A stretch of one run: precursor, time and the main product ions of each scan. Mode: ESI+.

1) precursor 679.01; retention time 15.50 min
{104.993;142 | 186.996;448 | 268.999;1000 | 270.003;33 | 351.002;77 | 433.006;259 | 515.010;508 | 516.015;36 | 597.012;34 | 679.020;25}

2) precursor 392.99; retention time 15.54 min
{57.071;25 | 64.978;583 | 71.087;38 | 104.993;52 | 149.024;188 | 150.027;112 | 167.034;56 | 168.038;41 | 186.996;97 | 228.038;34 | 228.984;1000 | 268.999;156 | 310.041;66}

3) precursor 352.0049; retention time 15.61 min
{104.993;791 | 105.996;38 | 186.996;1000 | 187.999;104 | 268.999;582 | 270.003;101}

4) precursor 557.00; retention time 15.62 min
{64.978;374 | 104.993;60 | 186.996;87 | 228.984;1000 | 268.999;101 | 310.042;39 | 392.991;379 | 433.006;22 | 474.995;179 | 556.997;60}

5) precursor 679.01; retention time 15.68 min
{104.993;131 | 186.996;448 | 268.999;1000 | 270.003;30 | 351.003;87 | 433.006;280 | 515.010;487 | 516.014;30 | 597.014;40 | 679.014;26}

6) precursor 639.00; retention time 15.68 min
{104.993;65 | 186.996;110 | 228.984;1000 | 229.988;21 | 268.999;294 | 270.002;29 | 310.039;37 | 310.987;23 | 351.002;23 | 392.991;495 | 393.993;21 | 433.006;102 | 434.007;28 | 474.994;347 | 475.993;21 | 515.011;77 | 556.997;314 | 597.010;22 | 639.001;135}

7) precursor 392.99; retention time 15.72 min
{57.071;24 | 64.978;595 | 71.087;53 | 104.993;55 | 149.024;210 | 150.027;110 | 167.034;54 | 168.038;34 | 186.996;112 | 228.038;30 | 228.984;1000 | 229.988;26 | 268.999;162 | 270.003;22 | 310.040;63}

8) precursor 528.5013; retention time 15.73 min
{52.972;40 | 64.979;60 | 71.087;63 | 76.933;48 | 104.993;755 | 107.884;45 | 111.045;46 | 114.028;45 | 128.954;870 | 129.054;65 | 186.996;1000 | 188.000;64 | 200.042;74 | 228.985;77 | 268.999;840 | 270.003;123 | 271.006;90 | 273.307;52 | 283.013;62 | 292.960;685 | 293.964;71 | 364.049;98 | 374.962;220 | 434.181;60 | 456.967;119 | 511.472;80}

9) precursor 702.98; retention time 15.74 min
{104.993;47 | 128.954;583 | 186.996;71 | 268.999;104 | 292.960;1000 | 293.963;27 | 316.921;25 | 374.964;298 | 456.967;246 | 480.929;25 | 538.970;386 | 539.973;28 | 562.931;24 | 620.974;287 | 644.933;26 | 702.977;183}

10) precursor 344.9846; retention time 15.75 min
{104.993;672 | 180.979;24 | 262.982;1000 | 263.987;51 | 344.986;141}

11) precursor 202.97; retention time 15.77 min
{62.983;312 | 72.966;58 | 120.967;1000 | 132.160;77 | 143.032;930 | 157.050;120}

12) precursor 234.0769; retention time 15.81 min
{88.022;43 | 112.074;170 | 128.954;267 | 144.994;704 | 173.082;40 | 193.132;36 | 217.108;104 | 234.078;1000}

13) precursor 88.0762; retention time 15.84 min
{70.066;242 | 72.045;64 | 72.082;182 | 88.077;1000}

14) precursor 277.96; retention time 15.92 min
{57.071;40 | 104.993;1000 | 128.954;46 | 149.024;398 | 157.051;102}

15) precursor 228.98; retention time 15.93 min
{55.055;22 | 62.983;86 | 64.978;1000 | 83.086;92 | 101.060;28 | 104.993;291 | 111.045;35 | 129.055;68 | 147.066;36 | 168.965;127 | 211.133;21}

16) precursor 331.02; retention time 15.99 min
{59.061;1000 | 60.057;81 | 98.985;469 | 104.993;25 | 174.994;73 | 176.990;176 | 252.998;42 | 254.995;22 | 262.984;21 | 272.971;365 | 304.012;48}

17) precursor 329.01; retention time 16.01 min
{98.985;1000 | 104.993;52 | 128.954;45 | 174.993;490 | 176.990;222 | 247.003;74 | 251.001;96 | 252.998;163 | 329.006;45}

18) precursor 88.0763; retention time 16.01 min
{70.066;238 | 72.045;61 | 72.082;255 | 88.077;1000}

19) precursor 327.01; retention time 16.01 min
{98.985;1000 | 128.954;32 | 174.993;634 | 244.933;37 | 251.001;300 | 327.009;52}

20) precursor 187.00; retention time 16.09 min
{88.022;109 | 104.993;1000}

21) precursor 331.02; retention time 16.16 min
{59.062;1000 | 60.057;33 | 98.985;613 | 128.954;24 | 174.993;150 | 176.990;203 | 252.997;85 | 254.994;31 | 272.971;338 | 304.012;56}

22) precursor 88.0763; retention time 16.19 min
{70.066;240 | 72.045;73 | 72.082;245 | 88.077;1000}

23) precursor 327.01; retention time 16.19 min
{98.985;1000 | 174.993;528 | 251.001;249 | 327.010;32}

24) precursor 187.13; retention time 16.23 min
{88.022;168 | 104.993;1000 | 105.996;25 | 187.127;207}

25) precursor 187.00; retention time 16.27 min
{88.022;167 | 104.993;1000 | 163.019;24 | 181.030;25}

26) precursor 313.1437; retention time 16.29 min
{91.055;1000 | 92.059;46 | 149.024;556 | 205.087;35 | 272.971;280}

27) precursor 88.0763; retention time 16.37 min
{70.066;230 | 72.045;73 | 72.082;211 | 88.077;1000}

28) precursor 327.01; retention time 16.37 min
{98.985;1000 | 174.993;587 | 251.001;243 | 327.009;32}

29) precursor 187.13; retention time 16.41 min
{83.087;24 | 88.023;184 | 104.993;1000 | 105.996;26 | 187.127;250}

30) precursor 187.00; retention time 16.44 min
{83.086;25 | 88.023;187 | 104.993;1000 | 163.019;42 | 181.029;30}

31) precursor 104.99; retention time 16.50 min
{58.066;362 | 60.082;1000 | 62.037;119 | 70.066;266 | 88.077;645 | 94.030;134 | 104.993;142}

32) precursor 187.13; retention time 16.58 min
{83.086;28 | 88.022;260 | 104.993;1000 | 181.029;25 | 187.127;333}

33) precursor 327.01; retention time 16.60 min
{98.985;1000 | 174.993;573 | 251.001;224 | 327.009;36}

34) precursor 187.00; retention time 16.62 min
{83.087;33 | 88.022;255 | 104.993;1000 | 163.019;54 | 181.029;47}

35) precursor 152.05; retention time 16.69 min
{53.958;6 | 58.066;109 | 59.050;13 | 59.074;186 | 89.061;46 | 152.048;1000}

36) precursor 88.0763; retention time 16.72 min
{68.051;8 | 70.066;239 | 72.046;72 | 72.082;206 | 88.077;1000}

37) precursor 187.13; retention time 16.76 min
{83.087;42 | 88.022;294 | 104.993;1000 | 163.019;23 | 181.029;32 | 187.127;441}

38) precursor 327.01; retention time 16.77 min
{98.985;1000 | 128.954;32 | 174.993;540 | 251.001;220 | 327.010;25}

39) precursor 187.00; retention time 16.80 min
{83.087;44 | 88.022;310 | 104.993;1000 | 142.069;28 | 163.019;79 | 181.030;57}

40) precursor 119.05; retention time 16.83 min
{56.051;187 | 57.035;442 | 58.066;299 | 59.074;236 | 63.027;645 | 88.022;32 | 90.038;21 | 91.055;21 | 102.092;156 | 119.053;1000}

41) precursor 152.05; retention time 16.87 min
{58.066;118 | 59.050;16 | 59.074;149 | 62.983;7 | 65.044;6 | 89.061;39 | 108.921;8 | 134.061;12 | 152.048;1000}

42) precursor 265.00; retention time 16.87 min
{104.993;26 | 223.978;450 | 241.988;1000 | 256.004;284}

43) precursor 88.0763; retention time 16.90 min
{68.051;8 | 70.066;238 | 72.045;80 | 72.082;195 | 88.077;1000}

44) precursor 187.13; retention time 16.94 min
{83.086;43 | 88.023;383 | 104.993;1000 | 105.997;20 | 142.070;21 | 163.019;43 | 181.029;44 | 187.127;519}

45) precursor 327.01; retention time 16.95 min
{98.985;1000 | 174.993;589 | 251.001;239}

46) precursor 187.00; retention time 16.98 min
{83.087;59 | 88.023;389 | 104.993;1000 | 105.049;23 | 142.069;28 | 163.019;93 | 181.029;81}

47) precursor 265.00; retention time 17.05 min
{107.967;20 | 149.025;21 | 223.978;405 | 237.994;21 | 241.988;1000 | 256.004;331}

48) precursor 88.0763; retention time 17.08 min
{70.066;238 | 72.045;67 | 72.082;212 | 88.077;1000}

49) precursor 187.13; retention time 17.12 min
{83.087;97 | 88.023;734 | 104.993;844 | 105.049;37 | 142.069;48 | 163.019;70 | 181.029;73 | 187.127;1000}

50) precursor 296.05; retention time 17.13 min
{78.874;40 | 87.045;48 | 88.077;248 | 184.020;1000 | 191.240;53 | 212.868;44 | 240.083;637 | 250.988;487 | 255.883;44 | 259.093;95 | 269.037;343 | 280.690;44}

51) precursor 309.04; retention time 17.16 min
{59.062;1000 | 60.057;82 | 130.051;35 | 208.061;31 | 225.088;117 | 273.109;162 | 291.120;130}

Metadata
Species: Avena barbata
MS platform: Q Exactive
Preparation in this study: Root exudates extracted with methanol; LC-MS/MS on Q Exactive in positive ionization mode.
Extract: methanol
Time: 9 weeks
Material: root exudate
Setting: hydroponic culture
Method: positive mode, MS/MS, Q Exactive
Study: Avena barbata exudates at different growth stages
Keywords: Plant exudates, LCMS, Avena
